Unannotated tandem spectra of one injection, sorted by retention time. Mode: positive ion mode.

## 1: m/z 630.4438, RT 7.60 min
90.0618:13 108.0856:14 117.0906:32 157.1215:17 175.1336:79 186.1262:64 187.1248:13 215.1463:18 232.2133:14 331.1763:23 349.2575:18 367.1032:16 387.2521:14 401.2881:13 465.3418:25 505.3376:15 515.3620:13 551.2974:16 557.9557:14 563.3743:14 577.3979:19 619.4016:100 619.9149:32 620.3926:14 620.9091:28 627.3690:13 627.4407:30 628.4611:14

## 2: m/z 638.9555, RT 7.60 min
99.0796:19 117.0904:88 149.0524:19 157.1286:16 175.1295:27 197.0876:18 203.1096:16 215.1568:22 239.1638:17 251.1807:17 277.1393:18 289.6898:19 309.2799:73 322.2453:18 325.1960:49 326.2096:27 331.2258:17 337.1011:100 338.1079:18 378.2768:20 482.3842:17 556.1762:18 612.2751:25 635.4253:34 636.3940:26 636.4688:22 637.4013:40 638.9563:38

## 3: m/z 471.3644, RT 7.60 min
86.1032:5 133.1007:5 142.9499:5 147.1156:4 148.1244:5 149.0589:7 149.0976:5 159.1137:5 169.1223:5 195.1257:5 213.1171:7 257.2661:5 273.1761:5 287.1792:4 293.2086:4 307.1122:5 321.1553:4 333.0079:4 345.8245:4 433.3671:3 452.3546:9 453.3511:4 454.3297:10 468.2602:5 469.2370:4 469.2801:4 469.3433:6 471.3645:100

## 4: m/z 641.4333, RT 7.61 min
81.0311:7 117.0908:11 133.0743:4 175.1340:9 186.1232:6 195.1229:4 215.1446:11 244.1565:3 291.2058:3 298.6753:3 303.7202:3 325.2015:22 326.2023:5 327.1468:3 337.1059:11 338.1115:3 419.2525:3 429.2817:4 490.2718:3 505.3378:3 563.3793:4 596.6220:3 621.4148:5 638.9684:7 639.4187:8 639.4609:16 639.8568:3 641.4337:100

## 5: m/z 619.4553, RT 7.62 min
99.0753:14 101.0973:19 115.0766:13 117.0918:100 137.0914:11 146.1143:17 147.1149:8 157.1249:11 175.1154:10 175.1356:39 204.1543:52 233.1744:43 275.1334:9 295.2252:12 307.2031:10 317.1709:9 318.9783:9 340.1703:9 355.2633:10 357.2631:13 407.2961:8 575.3399:8 616.3776:9 616.4172:13 617.3311:14 617.4413:17 617.4771:11 617.8750:9

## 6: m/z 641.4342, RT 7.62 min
81.0312:4 87.0429:2 99.0816:2 117.0909:8 124.9982:2 133.0799:2 175.1335:7 176.1370:2 186.1230:4 187.0357:2 244.1685:6 273.1898:4 283.1764:2 284.8874:3 290.1295:2 301.1891:2 325.2020:11 326.2102:3 337.1081:11 338.1066:2 357.2658:3 376.1957:2 389.2546:2 406.3288:2 630.4352:6 638.9435:10 639.4564:8 641.4357:100

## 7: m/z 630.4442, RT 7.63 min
81.0307:13 117.0925:100 175.1341:55 186.1231:82 188.1020:10 233.1734:18 273.1863:13 302.2062:13 323.0786:12 327.2394:10 390.2520:14 437.2356:14 445.2861:13 447.2831:10 463.2740:17 505.3366:17 529.8118:10 560.8498:10 563.3788:10 577.3961:10 583.3445:10 603.3979:14 619.3980:44 619.8865:41 620.4000:28 621.4174:15 626.8315:12 627.4156:20

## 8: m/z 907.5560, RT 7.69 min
114.0692:2 141.1582:2 163.1136:2 191.1035:2 223.9906:2 244.0043:2 258.0257:2 263.1562:2 271.9551:2 275.0758:2 281.0862:2 342.8153:3 365.1382:3 436.1710:2 445.3152:3 489.3368:4 533.3651:2 547.3573:3 551.3115:2 592.2813:2 617.4304:2 744.9720:2 841.5676:2 887.5676:2 904.6146:3 905.2731:2 905.6052:6 907.5507:100

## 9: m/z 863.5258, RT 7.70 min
121.0985:2 126.0569:2 229.2100:3 262.9373:3 332.9804:3 345.2744:3 401.2295:2 405.2991:3 489.3419:3 519.3318:3 523.3701:4 546.3447:2 547.3403:3 548.3845:2 551.3226:5 552.3174:3 595.3156:2 677.4625:3 728.9564:2 761.2489:2 859.4255:2 859.5822:5 860.6694:2 861.2646:5 861.5000:4 861.5593:4 861.6479:3 863.5261:100

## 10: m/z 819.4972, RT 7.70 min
133.1006:3 141.1600:2 177.1095:3 184.0644:2 212.9913:2 252.1645:3 294.1732:2 313.2664:2 337.1055:3 353.2356:3 394.0749:3 405.2152:2 420.2590:2 429.3882:2 441.2403:3 445.3165:5 454.0795:2 459.2723:3 483.3934:5 491.3665:4 524.8736:2 670.4109:2 761.0150:2 815.5905:4 816.0440:3 816.5285:4 817.5720:8 819.4989:100

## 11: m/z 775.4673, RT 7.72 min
146.1037:3 162.9949:3 169.0240:3 179.1402:3 185.1990:2 191.0380:3 243.1847:2 277.1381:3 284.8961:3 371.1620:4 373.2391:3 378.1851:3 396.7700:3 401.2851:3 427.2852:4 433.1171:2 433.2576:2 445.3191:5 567.3495:3 636.3120:3 753.3090:3 761.6531:3 772.4850:4 772.5327:3 772.6083:3 773.5336:6 773.6041:3 775.4706:100

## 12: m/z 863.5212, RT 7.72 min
79.0519:2 153.9590:2 171.1159:2 177.1133:2 184.9565:2 195.1371:3 229.1394:2 247.1654:2 304.2348:2 313.2339:3 337.1078:9 357.2846:5 358.2693:2 409.2780:3 459.3989:3 477.2391:2 490.3396:2 497.7083:3 549.3808:2 551.3151:27 552.3217:6 560.7874:3 623.3654:2 647.9933:2 661.6594:2 860.5275:2 861.5778:5 863.5223:100

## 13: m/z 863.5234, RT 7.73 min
83.0868:3 124.9987:3 133.0859:4 177.1106:3 293.2271:2 310.2784:3 311.2915:3 313.2343:6 337.1048:3 356.2754:3 357.2785:4 358.2651:2 451.2660:2 495.2618:3 523.3538:5 551.2404:4 551.3183:20 552.3187:10 555.3373:3 591.3506:2 705.4243:2 719.1696:2 731.4602:2 841.6198:3 860.5541:5 860.9515:2 861.6036:4 863.5215:100

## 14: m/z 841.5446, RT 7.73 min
199.1000:4 223.1634:4 279.0611:3 279.1829:3 306.2792:3 323.0845:10 357.2643:9 367.1155:13 383.2836:5 401.2826:6 411.1459:7 419.2193:7 427.3106:4 429.3125:3 445.3126:12 471.3232:4 489.3409:22 521.3455:3 525.2761:5 531.3740:4 551.2999:7 595.3199:4 820.5751:8 837.5944:19 837.8143:3 838.5352:5 838.5959:26 841.5446:100

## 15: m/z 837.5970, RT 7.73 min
166.0957:7 179.1411:7 256.1192:7 274.0573:7 276.2021:7 337.1007:7 357.2676:9 367.1062:13 401.2905:21 445.2824:8 445.3233:18 447.3238:9 489.3327:16 526.3019:11 551.3302:10 552.2978:11 559.1574:8 638.9548:7 819.5773:31 820.5154:8 820.5702:11 823.5277:9 833.5054:7 833.6238:11 834.5278:8 834.5645:9 835.4843:10 837.5922:100

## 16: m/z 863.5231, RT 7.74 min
119.0543:3 125.9282:3 133.0891:5 178.9980:2 181.0887:2 183.9825:2 217.0909:2 239.1592:2 243.1281:2 343.1559:2 357.2775:5 358.2850:2 401.2878:6 402.3028:2 415.1801:2 417.0715:3 417.2464:2 423.2157:2 485.3604:2 489.3476:3 551.3220:2 552.3337:3 833.5674:2 860.5536:4 860.8792:2 861.5027:5 861.5947:4 863.5234:100

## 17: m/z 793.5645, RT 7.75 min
85.1019:13 107.0884:5 111.9708:8 173.1347:5 175.1268:6 243.1227:5 303.1294:5 313.2339:7 337.1043:5 365.1292:7 366.1183:5 367.1169:18 401.2932:8 411.1353:9 439.3099:5 445.3334:13 481.2468:5 481.3691:7 499.3253:5 503.2990:5 593.3469:5 775.5276:21 776.5355:10 789.5671:8 790.5426:5 791.4425:10 791.5453:12 793.5577:100

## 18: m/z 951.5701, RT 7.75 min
99.0760:2 117.0892:2 161.0972:2 170.9465:2 183.2129:2 191.1271:2 196.9931:2 207.1218:1 213.1111:2 255.1857:2 301.1027:1 331.0662:2 335.2120:2 465.2617:2 489.3307:2 503.2304:2 535.5153:2 582.3683:2 591.3407:2 605.2985:1 609.3251:2 635.3400:2 636.3956:4 648.4088:2 738.9994:2 787.5487:2 948.5261:2 951.5739:100

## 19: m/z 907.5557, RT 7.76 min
89.0322:1 94.0609:2 101.0579:2 109.1038:1 135.1023:1 183.9812:1 241.1013:2 304.1816:1 371.1592:1 401.2898:4 402.2580:2 420.3685:1 431.2691:2 445.0665:1 489.3427:3 502.7943:2 534.3632:2 573.2755:2 575.3549:2 591.2872:2 593.3194:6 594.3408:2 802.4151:2 807.7754:1 817.4982:2 890.8977:2 905.6438:2 907.5526:100

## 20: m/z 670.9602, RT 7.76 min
81.0323:11 87.0431:8 103.1001:6 117.0920:9 137.0935:6 162.9075:6 177.0580:7 186.1278:13 233.0787:6 294.1390:8 302.1660:6 319.2232:6 326.2086:7 397.2372:7 478.1703:6 507.2464:6 569.3269:8 642.4085:6 659.4792:7 659.9688:8 663.4176:8 667.5186:16 667.9775:20 668.5100:24 668.6061:9 668.9925:13 669.4407:9 670.9619:100

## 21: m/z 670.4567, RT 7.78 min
117.0899:9 157.1249:4 175.1324:11 176.1383:4 233.1720:8 244.1718:6 256.9985:4 273.1837:8 288.2025:5 291.2116:4 325.2012:8 326.1969:5 365.1340:4 415.2689:7 615.4825:4 654.3521:5 659.4547:6 659.9733:7 660.4672:5 667.3414:5 667.4538:10 667.5234:14 667.8495:4 667.9269:4 667.9805:21 668.4270:5 668.4678:10 670.4559:100

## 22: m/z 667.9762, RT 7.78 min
85.1025:14 115.0889:15 117.0892:34 149.0634:13 188.1080:21 193.1039:13 211.1029:16 222.1383:23 242.2872:13 244.8378:15 255.1720:14 273.1814:13 302.2115:27 302.9630:14 323.0963:62 325.2040:34 357.2562:89 365.1351:22 401.2939:41 402.3143:13 622.4352:14 659.4757:20 663.5496:13 665.3603:18 665.4437:100 666.3109:15 666.4368:90 667.9835:30

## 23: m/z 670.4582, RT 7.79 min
117.0915:6 142.9468:5 169.0886:3 175.1352:5 215.1471:6 217.1823:3 233.1843:3 244.1733:2 273.1912:4 275.2276:3 279.1959:3 325.2097:3 326.1988:3 355.2209:2 365.1324:6 367.2771:2 571.3555:2 618.0701:2 659.4811:8 663.7714:2 664.4188:2 667.3691:3 667.5283:6 667.9240:3 667.9762:12 668.4686:6 668.5034:5 670.4583:100

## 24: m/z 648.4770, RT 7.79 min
101.0956:4 117.0905:10 175.1305:6 233.1756:6 291.2208:5 337.1059:100 338.1078:15 645.4703:4

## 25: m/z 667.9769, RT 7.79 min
99.0823:9 117.0896:42 133.0829:13 149.0641:10 175.1300:15 215.0906:10 215.1455:33 233.1752:27 273.1820:15 299.2624:10 313.2071:11 313.2300:18 324.1500:10 325.2005:16 331.2272:14 337.1070:13 357.2686:10 365.1326:25 366.1388:12 401.2976:9 476.3362:10 545.3594:9 549.3834:10 659.4677:9 659.9695:20 665.4371:100 666.4458:60 667.9776:39

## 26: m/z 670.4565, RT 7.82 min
117.0897:7 135.1043:2 135.9791:2 157.1025:2 175.1371:3 186.0878:2 215.1401:5 233.1728:2 244.1657:3 255.1524:2 273.1863:3 311.2981:2 331.2298:3 360.2527:2 389.2487:3 447.8270:3 545.2278:2 551.2896:2 563.3751:3 601.8912:2 659.4797:3 659.9724:2 660.5104:2 667.4482:2 667.4968:4 667.9816:8 668.4889:9 670.4584:100

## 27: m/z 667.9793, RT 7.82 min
101.0963:22 117.0905:90 175.1337:21 186.1199:20 215.1477:26 233.1712:25 251.1842:13 273.1884:32 282.1979:11 299.2470:12 313.2074:12 316.2254:13 331.2203:11 357.2580:15 360.2490:10 365.1356:28 368.2796:10 505.3271:21 538.5726:10 658.4504:12 659.4686:11 660.4662:19 664.4385:14 665.3625:10 665.4410:100 666.0092:24 666.4469:26 667.9724:34

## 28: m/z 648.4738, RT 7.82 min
87.0453:4 99.0804:6 108.0849:4 117.0896:11 166.1273:4 175.1333:27 233.1729:13 337.1048:100 338.1079:12

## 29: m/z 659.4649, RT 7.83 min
81.0295:15 82.0348:6 87.0423:6 99.0787:15 100.0836:6 101.0958:6 117.0900:100 157.0965:10 157.1246:6 175.1336:28 176.1371:6 186.1249:38 215.1474:35 233.1761:16 244.1713:17 273.1642:6 273.1909:18 302.2082:21 302.7153:9 387.2422:6 389.2557:10 447.2828:7 447.3034:9 505.3280:11 561.3653:7 643.4546:10 656.5204:9 657.4440:9

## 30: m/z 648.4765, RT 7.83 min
87.0433:6 99.0815:6 108.0870:11 117.0909:23 175.1346:11 204.1505:8 233.1772:8 337.1054:100 338.1106:10

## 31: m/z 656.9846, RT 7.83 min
101.0955:11 116.0834:7 117.0914:100 118.0928:8 175.1328:50 186.0781:7 186.1244:66 204.1528:13 215.1422:22 224.1870:10 233.1782:25 244.1696:15 270.7097:7 271.7153:7 273.1822:10 291.2108:19 302.7191:9 313.1982:9 331.2107:10 335.9291:8 337.1073:8 389.2402:11 425.3230:7 447.2973:16 505.3398:11 561.3731:9 563.3823:19 621.4191:9

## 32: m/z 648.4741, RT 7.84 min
108.0877:6 115.0777:6 117.0906:16 175.1321:13 204.1563:15 233.1777:10 337.1042:100 338.1087:15

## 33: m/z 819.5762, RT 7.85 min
117.0537:6 133.0877:6 187.1065:7 230.0780:7 278.2189:12 319.1047:8 337.1004:10 342.8828:7 351.0778:7 357.2630:10 366.1480:7 383.2838:8 401.2722:8 444.3384:6 445.3250:11 463.9731:9 503.2369:10 504.2123:6 621.0624:7 642.3956:7 666.4905:7 690.3755:7 773.2556:7 804.0439:7 815.5671:7 816.5916:6 817.5856:13 819.5742:100

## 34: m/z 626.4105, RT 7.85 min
108.0898:9 115.0734:12 185.1175:9 199.1030:12 214.1407:16 229.1422:8 235.1592:9 241.1881:9 251.1401:8 265.1895:10 285.1397:11 300.0878:8 301.1025:13 337.1048:10 337.1322:9 343.3228:10 357.2720:10 370.2549:10 392.2619:9 505.3439:15 581.0917:10 605.4624:9 615.7785:11 623.2720:9 623.4804:17 623.9431:11 624.4845:16 626.4119:100

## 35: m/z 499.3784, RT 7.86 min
87.0450:6 93.0669:5 95.0500:6 98.9821:5 101.0689:5 133.0862:5 145.1031:5 149.1301:7 172.1384:6 195.0597:6 195.0986:5 213.1489:5 231.1269:7 257.0278:11 263.0865:5 313.0995:8 339.2607:5 381.2710:5 403.1572:9 445.2546:5 481.3883:6 492.9691:5 496.3969:5 496.5368:6 496.5713:14 497.2177:8 497.3622:14 499.3823:100

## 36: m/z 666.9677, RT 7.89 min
115.0724:19 117.0885:19 157.1200:18 173.1156:15 177.1184:15 186.1223:40 244.1678:24 264.8615:16 302.2045:17 307.1338:20 312.2927:16 323.0903:16 325.2035:22 331.2155:16 357.2666:42 365.1436:20 371.2342:19 389.2660:18 447.2928:18 462.2691:20 527.4581:20 621.4167:19 622.4182:17 659.9655:16 664.4638:22 665.3881:25 665.4415:100 666.9722:16

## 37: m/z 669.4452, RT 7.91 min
89.0596:9 115.0704:9 141.1684:9 142.9481:9 175.1320:11 185.1187:9 214.1376:9 233.1806:9 244.1578:8 273.1939:13 299.2634:11 302.7169:12 311.2879:9 325.1997:9 338.1121:20 351.1359:11 365.1400:18 366.1443:11 389.2468:11 407.1995:16 408.2063:11 447.2982:11 568.3900:8 666.4423:13 666.5045:9 666.9601:11 667.4616:13 669.4446:100

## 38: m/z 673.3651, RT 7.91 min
155.1096:4 257.1394:4 273.1789:6 334.9928:4 365.1357:10 389.2486:5 407.1689:4 407.2039:14 408.2299:5 474.7274:5 487.1703:5 505.1122:4 515.1910:4 535.3726:5 543.2328:6 561.2303:5 669.4609:8 669.8983:4 669.9543:29 670.2122:7 670.3755:11 670.4557:100 670.8282:11 670.8796:7 670.9598:100 671.2601:4 671.4644:38 673.3715:58

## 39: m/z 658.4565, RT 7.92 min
79.0750:11 89.0577:11 99.0798:13 115.0747:73 117.0910:55 159.1364:13 165.0824:11 185.1155:100 186.1268:57 195.1416:11 204.1516:19 214.1378:99 215.1450:15 231.1549:12 233.1755:17 243.1560:35 272.1718:16 298.1774:11 337.0952:23 347.2654:12 387.2367:16 503.3282:17 561.3625:17 621.4135:21 643.4702:38 656.4095:13 656.4623:17 658.4599:11

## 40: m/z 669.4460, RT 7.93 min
115.0748:7 159.1070:5 166.1334:5 186.1243:6 209.1543:7 227.1211:4 233.1755:6 254.1482:5 262.9038:5 284.2929:8 333.1762:4 365.1317:16 366.1383:5 367.1027:4 379.3171:5 387.2394:5 389.2543:6 552.3262:4 559.3334:4 619.3993:5 659.4744:4 666.4443:13 666.6345:7 666.9715:10 667.0147:5 667.4193:7 667.4634:9 669.4447:100

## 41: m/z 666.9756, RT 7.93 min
89.0567:10 101.0497:11 115.0729:11 117.0924:10 147.0992:9 185.1062:9 279.0497:21 295.2249:14 299.2590:9 313.2377:30 325.2008:12 326.2262:12 337.2809:11 351.1900:9 357.2619:21 365.1339:14 366.1418:11 397.2689:9 429.2921:9 544.3422:9 583.3932:9 605.3867:9 619.4020:17 655.4324:11 663.4590:12 663.7904:11 664.5267:22 665.4388:100

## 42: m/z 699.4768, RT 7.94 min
99.0798:5 108.0848:5 137.1134:6 164.9237:9 213.1228:6 234.1711:5 235.1806:5 244.1673:10 265.1429:4 291.2178:4 302.1994:5 323.1734:6 337.1008:14 421.2257:5 426.7578:6 450.2093:6 457.3080:5 473.3170:5 540.4594:5 563.3776:4 599.3942:6 604.3925:6 682.4307:6 689.0110:8 696.4357:5 697.0338:9 697.4453:5 699.4744:100

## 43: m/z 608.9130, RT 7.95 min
81.0267:22 85.1011:24 87.0419:69 101.0606:25 101.0762:24 115.0738:15 117.0918:38 200.1213:36 203.1247:22 219.8590:16 243.1620:27 250.1030:15 251.0402:16 258.1640:28 263.0300:16 286.8314:15 312.0962:16 337.1014:18 345.2329:19 407.2111:19 443.3075:16 550.4380:16 573.4736:16 588.3757:17 588.8730:21 605.3408:22 606.4414:33 608.9079:100

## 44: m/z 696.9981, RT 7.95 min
89.0622:44 115.0716:45 117.0904:89 143.1117:40 157.1220:34 165.0164:37 175.1301:83 195.1100:40 221.1262:41 240.8864:34 244.1682:45 253.0283:35 273.1965:35 295.0808:35 311.2153:45 337.0988:60 403.2433:38 435.3000:48 443.3395:35 526.4185:37 622.1068:34 666.6083:41 669.8849:38 693.3814:49 693.4848:63 695.0182:39 695.4766:52 697.0031:100

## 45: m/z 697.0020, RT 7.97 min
101.0997:26 117.0907:86 166.1301:24 175.1346:100 183.1384:25 193.0928:23 214.1887:25 244.1762:29 269.0995:25 270.6988:24 272.1859:36 291.2120:21 300.2095:25 302.2137:59 311.7167:24 337.1022:84 338.1106:37 384.1453:21 389.7705:28 447.2883:34 459.3176:28 611.3989:36 635.5109:22 688.4879:22 689.5080:23 692.4491:22 694.4877:24 694.9565:21

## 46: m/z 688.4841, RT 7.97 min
81.0337:22 99.0796:11 117.0905:100 118.0943:14 151.1154:17 157.1040:16 175.1329:44 186.0871:11 186.1255:23 215.1503:27 233.1763:42 234.1801:12 242.1928:11 243.1578:11 244.1660:12 262.1916:11 291.2120:14 313.2365:14 387.2685:12 396.2162:10 398.1222:11 408.2989:11 412.8443:10 447.2970:17 479.2486:12 594.3735:11 635.1975:11 685.4440:16

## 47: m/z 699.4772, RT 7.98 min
108.0855:2 117.0925:7 149.0913:2 175.1318:8 215.1454:8 233.1784:2 244.1638:3 273.1915:2 289.2131:2 291.2178:3 337.1098:4 355.2859:2 363.1790:2 389.2471:2 563.3683:1 613.3500:2 619.3933:2 679.4600:2 688.4932:7 688.9998:2 689.4948:3 696.4298:2 696.9978:17 697.5048:7 699.4776:100

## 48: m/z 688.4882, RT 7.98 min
81.0318:14 89.0595:9 99.0812:23 115.0760:20 117.0925:100 175.1325:45 176.1369:11 186.1235:57 215.1455:41 233.1721:29 244.1637:34 251.1790:9 273.1815:13 291.2204:14 292.2250:9 313.1947:10 415.1892:9 422.5113:15 479.2550:9 487.3214:15 505.3726:12 563.3664:9 571.0543:9 621.4107:11 664.1164:9 685.4742:10 685.5325:9 688.4892:21

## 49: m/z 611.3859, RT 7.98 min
87.0436:24 99.0817:3 141.1295:2 173.0869:2 200.1185:5 203.1255:8 258.1605:3 291.2150:3 317.7125:3 359.2087:4 480.3436:3 543.4323:3 562.6932:2 588.3918:3 590.6377:3 590.9103:2 593.6412:3 595.4396:3 602.4030:2 605.3974:3 608.0256:3 608.3811:3 608.9120:9 609.3291:2 609.4206:13 611.3903:100

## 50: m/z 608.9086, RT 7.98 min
87.0434:100 88.0410:8 95.0516:9 126.0572:8 185.0795:8 200.1239:42 203.1089:13 203.1281:11 204.1295:8 233.1877:8 261.1740:10 279.1765:10 286.8438:11 299.3003:9 319.2106:7 326.3038:11 365.1431:11 428.9608:11 437.3239:8 488.3100:10 507.2823:8 524.7742:7 573.3865:8 588.8774:8 600.3867:8 604.8988:9 606.3131:8 606.4272:8

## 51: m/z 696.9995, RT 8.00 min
99.0793:18 117.0922:100 153.1691:13 157.0991:17 175.1329:51 215.1390:15 244.1680:21 273.1904:26 302.2134:18 310.9880:13 331.2441:13 360.7609:14 389.2424:15 389.2777:24 447.3055:15 505.3339:15 552.5361:15 679.4718:17 688.4923:21 688.9919:28 689.4950:15 689.9993:18 693.4565:15 694.5195:31 695.4656:15 696.9991:86

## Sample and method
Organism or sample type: Homo sapiens
Instrument: maXis
Material: feces
Study: Danone fermentation study
MassIVE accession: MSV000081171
